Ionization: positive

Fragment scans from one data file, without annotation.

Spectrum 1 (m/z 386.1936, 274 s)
54.0092 999
68.0120 146
227.1750 44
257.0570 228
303.0506 61
355.9734 65
356.1929 318
357.1959 60
361.1462 57
376.1972 48
386.1939 525

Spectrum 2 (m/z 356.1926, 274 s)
356.1931 999

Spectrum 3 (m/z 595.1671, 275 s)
595.1698 999

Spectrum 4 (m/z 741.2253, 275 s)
741.2260 999

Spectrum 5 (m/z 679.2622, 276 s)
679.2637 999

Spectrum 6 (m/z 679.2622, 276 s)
190.0503 82
259.1095 466
273.1252 50
301.1199 763
319.1308 999
337.1416 519
679.2633 114

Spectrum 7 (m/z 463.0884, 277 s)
463.0876 999

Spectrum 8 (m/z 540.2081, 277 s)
540.2100 999

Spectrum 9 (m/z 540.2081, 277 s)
91.0542 47
119.0492 214
147.0449 952
166.1240 41
184.1341 226
330.1721 50
376.1635 134
394.1740 904
522.1996 69
540.2133 999

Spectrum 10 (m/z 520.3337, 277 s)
520.3329 999

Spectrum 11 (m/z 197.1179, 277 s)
197.1182 999

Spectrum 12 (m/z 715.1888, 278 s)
715.1893 999

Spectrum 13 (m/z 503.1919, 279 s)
503.1937 999

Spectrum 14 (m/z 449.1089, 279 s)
449.1100 999

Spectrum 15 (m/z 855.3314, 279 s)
855.3308 999

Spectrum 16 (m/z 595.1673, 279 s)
595.1701 999

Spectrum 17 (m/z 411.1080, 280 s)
411.1076 999

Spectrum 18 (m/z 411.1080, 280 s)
297.0780 999
337.1086 343
411.1112 808

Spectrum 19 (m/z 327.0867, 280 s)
327.0861 999

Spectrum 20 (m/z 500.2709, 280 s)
500.2712 999

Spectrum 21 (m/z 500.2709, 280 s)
455.2480 439
483.2424 999
500.2709 888

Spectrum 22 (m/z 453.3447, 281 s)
453.3446 999

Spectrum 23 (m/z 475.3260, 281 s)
475.3253 999

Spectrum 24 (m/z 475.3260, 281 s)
475.3276 999

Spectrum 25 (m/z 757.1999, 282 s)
757.1995 999

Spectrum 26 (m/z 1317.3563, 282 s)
1317.3568 999

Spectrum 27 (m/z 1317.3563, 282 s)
273.0779 21
595.1500 55
715.1733 29
721.1822 40
731.1667 21
867.2208 68
883.2376 121
909.2542 29
1001.2442 68
1003.2589 20
1029.2765 495
1155.3101 110
1317.3658 999

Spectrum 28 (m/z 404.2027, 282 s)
404.2041 999

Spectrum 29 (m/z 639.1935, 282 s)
639.1964 999

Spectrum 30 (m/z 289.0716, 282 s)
289.0721 999

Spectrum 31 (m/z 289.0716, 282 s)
153.0189 999
215.0710 952

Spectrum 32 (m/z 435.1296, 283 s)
435.1302 999

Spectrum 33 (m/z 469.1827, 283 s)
469.1827 999

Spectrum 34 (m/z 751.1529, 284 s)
751.1528 999

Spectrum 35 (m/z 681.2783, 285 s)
681.2782 999

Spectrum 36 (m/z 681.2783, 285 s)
140.0717 42
204.0674 103
206.0835 43
259.1108 469
273.1260 47
301.1220 772
313.1215 79
319.1329 999
337.1440 497
345.1483 85
645.2609 55
663.2743 286
681.2840 244

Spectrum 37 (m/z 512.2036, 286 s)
512.2032 999

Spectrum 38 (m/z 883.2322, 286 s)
883.2365 999

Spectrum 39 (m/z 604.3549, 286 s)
604.3559 999

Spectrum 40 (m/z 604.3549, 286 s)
587.3296 999
604.3562 822

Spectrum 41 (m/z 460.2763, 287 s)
460.2774 999

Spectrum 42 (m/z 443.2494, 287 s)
443.2503 999

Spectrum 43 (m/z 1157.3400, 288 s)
287.0564 492
433.1144 999
579.1728 724

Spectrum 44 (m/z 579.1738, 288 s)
579.1733 999

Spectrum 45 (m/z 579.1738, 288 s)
287.0588 999
433.1168 399
579.1727 40

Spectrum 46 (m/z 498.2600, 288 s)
498.2594 999

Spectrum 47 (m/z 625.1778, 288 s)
625.1786 999

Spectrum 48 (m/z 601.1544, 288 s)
601.1559 999

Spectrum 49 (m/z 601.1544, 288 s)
309.0383 103
455.0968 308
601.1558 999

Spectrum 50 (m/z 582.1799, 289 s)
433.1137 182
434.1172 42
579.1727 999
580.1768 266

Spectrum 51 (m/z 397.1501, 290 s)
397.1510 999

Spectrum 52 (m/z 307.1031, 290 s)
307.1038 999

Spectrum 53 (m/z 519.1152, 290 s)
519.1161 999

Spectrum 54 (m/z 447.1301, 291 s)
447.1309 999

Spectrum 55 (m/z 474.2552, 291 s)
474.2551 999

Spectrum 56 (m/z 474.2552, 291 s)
73.0283 403
103.0382 295
429.2341 374
474.2559 999

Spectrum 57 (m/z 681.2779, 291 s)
681.2778 999

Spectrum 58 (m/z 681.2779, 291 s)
146.0600 281
164.0703 191
166.0867 96
182.0818 195
190.0506 93
271.1458 96
299.1414 999
303.1350 129
325.1215 93
466.1978 103
472.2106 70
524.2078 76
601.2690 106
619.2766 172
637.2919 720
663.2736 95
681.2829 742

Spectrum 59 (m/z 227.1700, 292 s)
227.1660 999

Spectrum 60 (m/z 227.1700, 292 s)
55.0545 999
91.0547 932
107.0851 890
227.1732 940

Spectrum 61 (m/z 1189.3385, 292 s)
54.0097 53
287.0585 53
449.1127 46
595.1731 999
596.1776 245
597.1785 61
1189.3381 53

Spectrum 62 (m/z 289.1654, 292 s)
289.1653 999

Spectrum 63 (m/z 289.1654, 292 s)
147.1168 836
217.1239 999
